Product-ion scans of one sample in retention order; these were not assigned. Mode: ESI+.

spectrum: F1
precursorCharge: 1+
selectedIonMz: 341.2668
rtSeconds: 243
#Mass abundance
95.086 19
99.080 16
105.070 18
107.085 16
123.080 15
137.060 20
209.117 17
289.179 22
307.190 17
341.266 100

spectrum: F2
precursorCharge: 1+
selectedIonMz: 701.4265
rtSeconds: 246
#Mass abundance
121.028 5
273.107 9
349.199 10
351.214 70
352.218 18
353.229 7
355.188 14
371.183 8
373.198 100
374.202 20

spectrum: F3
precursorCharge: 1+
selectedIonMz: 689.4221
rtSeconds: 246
#Mass abundance
349.200 5
351.214 100
352.218 19
353.229 8
355.187 10
357.204 6
361.160 7
361.199 42
362.201 8
375.214 5

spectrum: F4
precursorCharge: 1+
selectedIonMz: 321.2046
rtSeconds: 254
#Mass abundance
95.086 15
107.086 78
121.101 22
133.101 17
149.096 18
167.107 100
257.189 17
275.199 18
303.194 18
321.203 71

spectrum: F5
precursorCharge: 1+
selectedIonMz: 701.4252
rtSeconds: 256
#Mass abundance
121.028 6
335.218 5
349.200 7
351.217 10
353.230 100
354.234 21
369.194 6
370.198 4
371.181 15
389.193 8

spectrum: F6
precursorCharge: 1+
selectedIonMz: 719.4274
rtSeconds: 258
#Mass abundance
121.028 6
137.059 4
261.091 4
289.085 11
307.096 12
317.081 9
335.091 100
336.095 6
353.230 14
367.118 65

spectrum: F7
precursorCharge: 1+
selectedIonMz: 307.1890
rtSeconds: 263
#Mass abundance
67.055 11
107.085 13
163.075 32
163.112 14
191.106 11
205.122 80
206.126 12
289.179 100
290.182 23
307.188 60

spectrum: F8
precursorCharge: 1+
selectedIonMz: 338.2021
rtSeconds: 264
#Mass abundance
95.085 32
175.112 38
187.112 26
223.094 32
233.117 27
273.185 36
274.224 29
293.246 36
320.229 29
338.201 100

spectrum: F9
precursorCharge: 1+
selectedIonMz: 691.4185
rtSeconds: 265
#Mass abundance
323.198 11
337.176 14
341.209 11
353.230 14
354.233 12
355.188 84
356.192 16
357.204 10
359.219 100
360.223 20

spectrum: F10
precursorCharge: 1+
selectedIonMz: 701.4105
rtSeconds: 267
#Mass abundance
151.039 8
335.091 25
337.177 29
353.230 9
355.188 100
356.192 20
365.193 8
367.118 27
369.203 35
370.207 8

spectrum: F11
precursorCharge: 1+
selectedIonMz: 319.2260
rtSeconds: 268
#Mass abundance
109.101 39
123.117 40
147.117 29
151.112 24
255.210 65
272.208 37
273.221 100
274.224 23
301.215 50
319.224 53

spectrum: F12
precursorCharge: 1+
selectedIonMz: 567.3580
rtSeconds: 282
#Mass abundance
81.070 21
95.085 19
107.085 20
109.101 21
121.101 17
125.096 24
133.101 20
253.194 18
275.164 27
567.357 100

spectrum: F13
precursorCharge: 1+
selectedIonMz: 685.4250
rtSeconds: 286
#Mass abundance
335.219 100
336.222 22
373.199 29
374.202 6

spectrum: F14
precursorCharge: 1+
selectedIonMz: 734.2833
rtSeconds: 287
#Mass abundance
131.049 29
145.028 28
163.075 16
177.055 100
178.058 9
335.219 6

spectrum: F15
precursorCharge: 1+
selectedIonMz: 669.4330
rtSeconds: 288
#Mass abundance
335.219 100
336.222 22
339.191 4
357.202 80
358.206 15

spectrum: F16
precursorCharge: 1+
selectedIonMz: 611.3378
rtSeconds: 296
#Mass abundance
67.055 67
81.070 69
93.070 73
95.086 91
97.101 57
107.085 67
109.101 81
125.096 87
227.127 59
611.345 100

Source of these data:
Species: Mus musculus
Acquired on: Q Exactive
Preparation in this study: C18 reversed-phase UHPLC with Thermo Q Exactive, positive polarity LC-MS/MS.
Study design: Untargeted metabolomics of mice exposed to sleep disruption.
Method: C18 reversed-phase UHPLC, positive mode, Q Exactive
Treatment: sleep disruption (group not specified)
Strain: C57BL/6N
Project: ONR MouseStudy
Tags: Sleep disruption
Repository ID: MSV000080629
